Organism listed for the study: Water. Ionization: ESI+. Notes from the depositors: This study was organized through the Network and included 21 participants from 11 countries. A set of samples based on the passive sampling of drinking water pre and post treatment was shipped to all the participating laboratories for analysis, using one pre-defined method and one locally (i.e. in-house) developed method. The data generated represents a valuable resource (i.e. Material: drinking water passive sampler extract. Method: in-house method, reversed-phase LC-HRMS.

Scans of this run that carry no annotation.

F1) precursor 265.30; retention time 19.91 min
Vs above 60% of base peak: 105.0664	119.0837	131.0823	142.0744	143.0802	143.0835	145.0956	145.0990	155.0854	157.0989	157.1042	159.1149 | S 25-60%: 107.0848	117.0655	129.0665	133.0992	135.0776	141.0688	147.0809	147.1150	155.0819	156.0923	159.0830	161.0955	169.0969	171.1128	173.0927	173.0983	173.1297	181.0996	183.1154	185.0926	185.0984	185.1328	187.1093	211.1100

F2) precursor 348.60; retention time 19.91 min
Vs above 60% of base peak: 105.0678	119.0822	123.0784	131.0823	133.0976	135.0760	137.0936	145.1007	157.1007	159.0830	171.1165	173.0946	175.1100	187.1093	195.1147	211.1120 | S 25-60%: 107.0834	121.0620	135.0809	147.0775	149.0952	159.1131	161.0955	177.0866	185.0984	185.1328	187.1132	199.1119	213.1240	215.1063	223.1087	227.1087	229.1209	241.1233	243.1331	329.1779

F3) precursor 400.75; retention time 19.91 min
Vs above 60% of base peak: 107.0834	109.0624	119.0837	121.1006	123.0784	133.0976	135.0776	145.0990	147.0792	161.0938	173.0927	175.0710	177.0866	187.1093	189.0867	203.1016	227.1065	229.1209	255.1358	265.1208	267.1340	373.1596	375.1746	375.1855	377.1514	381.1726	381.2110	385.1628	387.1574	387.1768	387.1823	389.1600	391.1760	397.1770	397.1938 | S 25-60%: 379.1826

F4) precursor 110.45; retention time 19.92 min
Vs above 60% of base peak: 55.9338	58.0642	81.9355 | S 25-60%: 57.9337	59.0719	72.9357 | M 5-25%: 51.0226	53.0377	55.0533	56.9410	59.9274	59.9296	62.9278	65.0378	67.0526	67.9326	71.9273	77.0371	79.0525	79.0549	79.9399	80.0479	91.0509	91.0536 | W below 5%: 50.0138	53.9371	60.9830	60.9852	67.0549	67.9349	70.0642	81.0698	98.9599	103.0543	105.0664	105.0707

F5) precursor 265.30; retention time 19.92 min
Vs above 60% of base peak: 105.0678	119.0791	119.0822	131.0855	143.0835	145.0956	145.0990	155.0819	157.0972	159.1149 | S 25-60%: 81.0698	91.0523	107.0834	107.0863	117.0685	121.0991	129.0665	129.0697	131.0823	133.0992	135.0776	142.0760	149.0934	157.0919	159.0777	159.1113	161.0938	169.0987	171.1147	173.0890	173.0927	173.1315	185.0965	185.1328	187.1112	201.1237

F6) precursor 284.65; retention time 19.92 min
Vs above 60% of base peak: 105.0707	119.0837	132.0630	145.0973	157.0972	160.0601	171.1165 | S 25-60%: 91.0509	95.0881	107.0805	107.0834	107.0863	119.0868	131.0823	133.0992	143.0818	143.0869	147.0792	155.0836	157.1024	160.0566	161.0938	169.1060	171.1128	173.0946	173.1297	175.0728	175.1118	183.1154	187.1112	189.0867	189.1253	191.1017	205.1193	239.1393	241.1190

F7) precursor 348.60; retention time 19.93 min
Vs above 60% of base peak: 105.0664	107.0848	109.0624	119.0822	123.0784	133.0992	135.0776	137.0608	143.0818	145.0973	145.1007	147.0775	157.0972	159.0759	159.1131	159.1166	161.0920	161.0973	169.1024	171.1147	173.0909	173.0946	175.1100	183.1154	187.1093	189.0867	199.1119	211.1079	213.1240	213.1281	217.1186	229.1166	239.1393 | S 25-60%: 121.1006	201.1237	225.1222

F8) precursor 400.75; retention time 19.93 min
Vs above 60% of base peak: 119.0852	121.0976	123.0784	133.0992	135.0776	135.0809	147.1150	157.0989	157.1024	161.0938	163.0723	173.0964	199.1119	225.1264	283.1680	373.1596	373.1976	375.1801	377.1596	385.1656	385.1711	387.1823	389.1960 | S 25-60%: 145.1007	159.0777	175.1100	183.1154	189.0906	201.0898	213.1240	227.1044	265.1186	355.1895	387.1878	393.2084	397.1910

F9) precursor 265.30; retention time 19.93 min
Vs above 60% of base peak: 105.0693	119.0838	131.0824	143.0836	145.0974	145.1008	157.0973	157.1008	159.1132	169.0970	171.1130 | S 25-60%: 107.0820	107.0849	128.0605	129.0682	133.0977	135.0761	135.0793	141.0672	142.0728	142.0761	155.0802	155.0837	156.0941	159.0796	159.1167	173.0965	175.1064	179.0839	183.1136	185.0909	187.1114	199.1080	199.1120	201.1238	213.1262

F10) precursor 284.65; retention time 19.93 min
Vs above 60% of base peak: 105.0679	119.0838	132.0647	133.0977	145.0974	157.0990	159.1150	160.0585	173.0928	183.1155 | S 25-60%: 95.0841	107.0820	107.0849	109.0610	109.0640	121.1007	131.0824	131.0856	132.0679	135.0777	141.0672	143.0836	143.0870	145.0636	147.0793	155.0855	157.1026	159.0778	159.0813	171.1148	173.1002	175.0692	181.0997	197.1320	201.1238	227.1406

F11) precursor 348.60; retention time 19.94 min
Vs above 60% of base peak: 109.0625	119.0838	123.0785	147.0793	171.1148	173.0947 | S 25-60%: 105.0693	107.0835	107.0864	121.0621	123.0816	133.0993	135.0777	137.0559	143.0803	145.0957	145.0991	149.0936	157.0955	157.0990	159.0778	159.1132	159.1167	161.0903	161.0974	163.1101	175.1082	175.1120	187.1095	197.1300	199.1061	201.0900	209.1300	217.1187	225.1265	345.1702

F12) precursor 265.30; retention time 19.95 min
Vs above 60% of base peak: 105.0679	119.0823	119.0838	131.0824	131.0856	133.1009	143.0819	145.0991	157.0973	157.1008	159.1097	171.1111	171.1148	173.0947	187.1114 | S 25-60%: 91.0524	93.0675	107.0835	117.0671	123.0770	129.0682	135.0793	147.0793	147.0844	155.0820	159.0760	159.1150	159.1185	161.0939	169.0988	179.0839	183.1136	185.0947	199.1100	213.1282	215.1106

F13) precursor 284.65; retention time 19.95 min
Vs above 60% of base peak: 105.0679	119.0823	121.0992	131.0824	132.0647	133.0993	135.0777	135.0810	145.0991	155.0820	157.0955	157.1008	161.0956	175.0729 | S 25-60%: 107.0835	107.0878	119.0884	121.0606	123.0816	131.0856	135.0744	143.0803	143.0853	145.1025	147.0793	159.0778	160.0567	160.0603	169.1007	171.1185	173.0928	173.0965	175.1064	183.1117	185.1272	187.1075

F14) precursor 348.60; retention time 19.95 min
Vs above 60% of base peak: 105.0679	107.0849	109.0610	119.0838	121.0621	121.0992	123.0785	133.0993	135.0777	135.0810	143.0836	145.0974	145.1008	147.1134	149.0936	157.0973	157.1008	159.0778	159.1114	159.1167	161.0956	171.1130	173.0947	183.1136	187.1075	197.0906	197.1300	199.1080	201.1258	211.1081	213.1221	223.1089	225.1202	225.1244	227.1025	345.1649

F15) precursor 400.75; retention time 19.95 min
Vs above 60% of base peak: 109.0625	119.0838	123.0785	135.0777	157.0990	161.0956	387.1798 | S 25-60%: 107.0820	107.0878	121.0621	121.0976	133.0993	135.0810	145.0991	163.0760	171.1148	185.0928	187.1095	189.0888	199.1120	213.1262	229.1189	267.1410	293.1460	331.1474	373.1952	375.1368	377.1653	377.1707	377.1789	379.1829	383.1654	385.1576	387.1660	389.1935	391.1763

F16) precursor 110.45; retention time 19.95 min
Vs above 60% of base peak: 55.9339	58.0642	81.9355 | S 25-60%: 57.9338	59.0731	72.9358 | M 5-25%: 51.0216	55.0533	56.9411	59.9286	62.9267	62.9289	65.0367	71.9274	77.0359	79.0538	80.0467	80.0492	91.0537	105.0694 | W below 5%: 53.0367	53.9372	60.9841	64.9258	67.0515	67.0538	67.9326	67.9350	70.0631	79.9413	80.9385	82.9349	95.9499	103.0515	105.0650	108.0766

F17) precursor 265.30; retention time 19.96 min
Vs above 60% of base peak: 105.0665	105.0694	119.0854	131.0840	143.0820	145.0975	145.1008	157.0991	157.1026	159.1150	159.1185	171.1148 | S 25-60%: 95.0855	107.0850	117.0671	121.0606	128.0606	129.0682	133.0977	141.0656	142.0745	142.0778	155.0855	159.0778	159.1115	161.0903	169.1007	171.0763	171.1112	173.0929	173.0984	175.1083	183.1098	185.0909	185.0966	187.1057

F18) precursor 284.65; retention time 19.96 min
Vs above 60% of base peak: 105.0679	117.0702	119.0823	121.0621	123.0786	131.0824	132.0631	132.0664	135.0794	143.0820	143.0870	145.0941	145.0975	145.1008	157.0956	157.1008	159.0796	159.1150	160.0585	171.1130	173.0947	183.1156	185.1272 | S 25-60%: 107.0835	131.0856	133.1026	147.0760	149.0953	155.0838	161.0957	163.1101	169.0989	173.1298	175.0730	185.1329	213.1262

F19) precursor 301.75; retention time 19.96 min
Vs above 60% of base peak: 105.0679	107.0820	119.0838	123.0801	143.0820	145.0975	157.0991	159.1150	173.0947	183.1174	187.1076	187.1114	199.1081	213.1262 | S 25-60%: 109.0992	121.0977	123.0754	131.0824	133.0977	135.0777	155.0838	171.0799	171.1148	173.0910	173.1298	175.0786	175.1101	183.1080	193.0983	195.1129	195.1188	201.1278	209.0936	211.1122	211.1469	241.1628

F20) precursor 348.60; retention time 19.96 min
Vs above 60% of base peak: 105.0694	107.0806	107.0850	109.0640	119.0823	123.0801	131.0824	133.0977	133.1009	135.0794	143.0836	145.0992	147.0794	149.0953	157.0973	157.1026	159.0778	159.1132	161.0939	171.1130	173.0929	173.0966	183.1118	187.1114	189.0888	199.1061	199.1101	201.0900	211.1081	211.1142	225.1245	227.1385	229.1190	237.1247	333.1714	335.1603

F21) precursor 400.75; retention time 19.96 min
Vs above 60% of base peak: 107.0850	109.0625	119.0823	121.0637	121.0977	121.1008	123.0770	123.0801	131.0840	135.0794	149.0919	161.0957	173.0929	201.0880	203.1078	213.1221	215.1065	331.1475	373.1681	375.1423	381.1730	387.1661	389.1603	399.1691 | S 25-60%: 157.1008	173.0984	175.1064	175.1138	211.1081	215.1395	267.1365	373.1600	385.1632	387.1799	389.1964	391.1680

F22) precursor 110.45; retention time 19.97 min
Vs above 60% of base peak: 55.9328	58.0642	81.9368 | S 25-60%: 57.9338	59.0731	72.9358 | M 5-25%: 55.0544	56.9411	59.9297	60.9841	62.9278	64.9258	65.0367	71.9262	71.9285	77.0372	79.0525	80.0480	91.0537	105.0679 | W below 5%: 51.0226	53.0377	53.9382	55.0523	60.9863	61.9273	67.0526	67.9326	70.0631	79.9387	79.9413	81.0686	95.9512	98.9600	103.0515	105.0650

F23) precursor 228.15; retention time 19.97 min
Vs above 60% of base peak: 91.0537	105.0694	119.0838	131.0856	143.0836 | S 25-60%: 55.0523	67.0526	77.0359	77.0384	79.0538	81.0699	93.0675	93.0702	95.0841	107.0850	115.0511	117.0686	121.0637	121.1008	128.0606	129.0682	131.0808	133.0993	135.0777	141.0672	141.0706	142.0762	145.0992	155.0820	155.0855	156.0889	157.0973	159.0778	159.1115	159.1150	161.0921

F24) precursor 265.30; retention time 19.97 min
Vs above 60% of base peak: 91.0524	105.0694	119.0823	131.0840	133.0977	142.0762	143.0836	145.0992	155.0820	157.0973	157.1026	159.0760	169.1007	171.1130 | S 25-60%: 93.0688	107.0820	107.0879	117.0671	129.0682	133.1009	135.0777	135.0810	147.0811	156.0924	159.0814	159.1132	159.1168	161.0921	169.0970	173.0947	175.1083	183.1156	183.1194	185.0947	185.1310	187.1114

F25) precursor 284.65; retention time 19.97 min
Vs above 60% of base peak: 105.0679	119.0823	119.0854	131.0824	131.0856	132.0631	133.0993	135.0794	141.0672	143.0820	145.0975	145.1025	157.0991	157.1026	159.0760	159.1132	159.1168	160.0585	161.0957	169.0989	173.0929 | S 25-60%: 81.0699	95.0841	107.0835	121.0652	121.0977	121.1008	123.0801	142.0745	147.1134	149.0919	160.0550	171.1130	175.0711	189.0908	211.1081

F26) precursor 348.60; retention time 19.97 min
Vs above 60% of base peak: 107.0835	119.0854	135.0794	143.0853	145.1008	159.0760	159.1150	161.0992	173.0929	187.1095 | S 25-60%: 105.0665	109.0640	119.0823	121.0606	123.0754	123.0786	145.0975	147.0794	149.0936	157.1008	159.0796	159.1115	163.0725	175.1101	199.1081	201.0900	201.1239	213.1242	215.1024	217.1208	225.1245	229.1211	271.1694	331.1858	333.1791	343.1544

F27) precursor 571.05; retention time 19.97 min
Vs above 60% of base peak: 179.1158	511.2432	513.1241	513.2163	515.1932	515.2156	515.2251	515.2315	515.2602	517.2155	519.2130	521.2430	521.2880	523.2386	527.2153	527.2314	527.2411	529.2191	529.2352	531.2007	531.2136	539.2033	539.2163	539.2457	541.2100	543.2238	543.2303	545.2413	557.1794	557.2424	557.2656	559.2126 | S 25-60%: 513.2227	515.2092	519.1873	543.2434

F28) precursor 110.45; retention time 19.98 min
Vs above 60% of base peak: 55.9339	58.0642	81.9368 | S 25-60%: 57.9338	72.9357	72.9381 | M 5-25%: 51.0206	53.0377	55.0523	56.9411	59.0731	59.9296	60.9852	62.9278	65.0367	65.0389	71.9285	77.0371	79.0525	80.0467	91.0510	105.0679 | W below 5%: 53.9382	64.9246	64.9269	65.0344	67.0515	67.0538	67.9338	70.0643	79.9400	81.0686	83.9376	98.9586	98.9614	108.0795

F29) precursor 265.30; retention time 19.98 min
Vs above 60% of base peak: 105.0679	119.0853	131.0840	133.0977	133.1009	141.0705	143.0853	145.0991	157.1008	159.1150	169.0970	169.1006	171.1129	173.0947 | S 25-60%: 91.0537	107.0835	107.0878	117.0671	121.0992	128.0574	129.0682	135.0793	142.0744	145.1025	147.0776	147.0810	155.0837	156.0906	159.0813	159.1185	161.0974	181.0997	183.1136	183.1174	199.1100	257.1537

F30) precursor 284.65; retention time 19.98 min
Vs above 60% of base peak: 95.0854	105.0664	105.0693	119.0823	119.0853	131.0824	132.0631	133.1025	143.0819	145.0991	157.0990	159.0795	159.1150	161.0956 | S 25-60%: 81.0699	107.0820	107.0864	109.0625	119.0884	121.0606	121.1007	123.0770	129.0666	131.0856	132.0679	135.0810	147.0776	160.0585	169.0970	171.1166	173.0947	173.1316	175.1101	179.0838	187.1114	213.1282

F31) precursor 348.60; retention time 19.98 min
Vs above 60% of base peak: 95.0841	105.0664	107.0849	109.0625	119.0823	119.0853	121.1007	123.0770	123.0801	133.0977	135.0777	143.0819	145.1008	147.0776	149.0953	157.1008	159.0813	159.1150	161.0938	171.1148	173.0928	173.0965	183.1174	185.0947	187.1075	189.0888	197.1300	199.1080	199.1120	211.1121	213.1241	241.1170	243.1376	255.1360	329.1704 | S 25-60%: 225.1265

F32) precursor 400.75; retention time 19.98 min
Vs above 60% of base peak: 107.0849	109.0610	119.0853	123.0785	133.0993	135.0777	145.1008	149.0953	151.0714	159.0795	163.0742	173.0965	173.1316	175.0729	175.0766	187.1114	189.0869	199.1100	225.1244	331.1576	373.1599	375.1749	375.1830	375.1884	379.1801	385.1631	387.1743	397.1801 | S 25-60%: 121.0621	123.0832	147.0793	157.0990	171.1148	217.1208	219.0988	383.1846

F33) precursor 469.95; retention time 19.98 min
Vs above 60% of base peak: 133.0993	437.1870	439.2030	441.1794	441.1883	443.1898	443.2017	443.2105	445.1811	445.1870	445.2019	445.2078	447.1888	447.1947	449.1830	449.2039	449.2158	453.1819	455.2075 | S 25-60%: 135.0777	439.1824	439.2089	441.2237	443.1721	445.2167	447.1531	447.2392	447.2451	449.1503	449.2217	455.2344	455.2434	457.2195	459.1729	459.2060	461.2148

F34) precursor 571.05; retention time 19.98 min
Vs above 60% of base peak: 179.1158	179.1196	205.1335	511.1986	513.1621	513.2130	515.1995	517.1834	517.1994	517.2122	519.2096	521.2076	521.2653	521.2718	521.2878	523.2481	523.2834	525.2025	527.1926	527.2120	527.2249	529.1995	529.2060	529.2253	531.2199	539.2325	543.2007	543.2073	545.2378	545.2542	551.2270	553.1932	557.1991 | S 25-60%: 518.2887	522.2883	541.2034

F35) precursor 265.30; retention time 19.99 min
Vs above 60% of base peak: 105.0679	119.0838	119.0869	129.0698	131.0840	133.0977	143.0819	143.0870	145.1008	155.0837	157.0973	157.1008	159.0795	171.1166	173.0984 | S 25-60%: 91.0537	93.0702	105.0722	109.1035	135.0793	142.0744	145.0957	145.1042	147.0793	159.1167	161.0938	169.0952	169.0988	169.1025	173.0928	185.0966	185.1271	185.1329	199.1080	201.1278	215.1065

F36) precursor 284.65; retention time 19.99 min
Vs above 60% of base peak: 105.0693	119.0838	119.0869	121.0976	131.0840	132.0615	132.0647	133.1009	145.0974	145.1025	157.0990	157.1061	159.1114	159.1167	160.0585	169.1006	171.1166	173.0928	199.1100 | S 25-60%: 107.0820	107.0849	109.0639	121.1023	129.0666	133.0977	135.0810	143.0819	143.0853	157.0955	161.0938	169.0952	171.1111	173.1279	187.1114	189.0888	189.1255

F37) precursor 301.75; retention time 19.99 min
Vs above 60% of base peak: 105.0693	107.0849	119.0838	131.0872	135.0761	135.0793	143.0836	145.0974	145.1025	147.0810	157.0973	157.1026	159.1167	161.0921	171.1185	173.0965	183.1155	187.1133 | S 25-60%: 107.0820	119.0807	121.0992	123.0785	131.0824	133.0977	133.1009	155.0872	169.0988	171.1129	181.0997	187.1056	195.1128	195.1187	197.1339	211.1121	213.1241	255.1696

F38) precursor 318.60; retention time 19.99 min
Vs above 60% of base peak: 119.0807	133.0993	143.0836	145.1008	147.0793	157.0990	157.1026	173.0928	183.1174	212.1987	225.1265 | S 25-60%: 105.0664	107.0835	119.0869	131.0824	131.0856	133.1041	147.0759	147.1151	159.1185	161.0974	171.1148	171.1185	181.0960	183.1117	185.0909	187.1075	187.1114	197.1320	199.1100	201.1298	211.1060	213.1221	299.1423	313.1826	314.1399

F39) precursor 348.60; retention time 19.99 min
Vs above 60% of base peak: 107.0849	109.0639	119.0838	119.0869	121.0992	123.0801	133.0993	135.0777	145.0991	145.1025	147.0793	149.0935	157.0990	159.1150	161.0956	163.0778	171.1129	171.1166	173.0965	183.1155	187.1075	189.0907	213.0913	215.1127	253.1196	331.1576	333.1687	345.1675 | S 25-60%: 121.0637	131.0856	143.0819	147.1151	185.0928	197.0965	213.1261	213.1302

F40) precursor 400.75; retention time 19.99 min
Vs above 60% of base peak: 107.0820	119.0838	121.1007	123.0801	135.0793	145.1008	173.0965	175.1101	373.1626	385.1686	387.1770	387.1826	389.1602	399.1802 | S 25-60%: 125.0943	131.0840	133.1025	145.0974	149.0970	161.0956	171.1129	183.1136	189.0869	203.1057	213.1261	215.1065	225.1265	227.1067	251.1067	373.1707	375.1558	375.1776	379.1801	387.2130	391.1679	391.1957
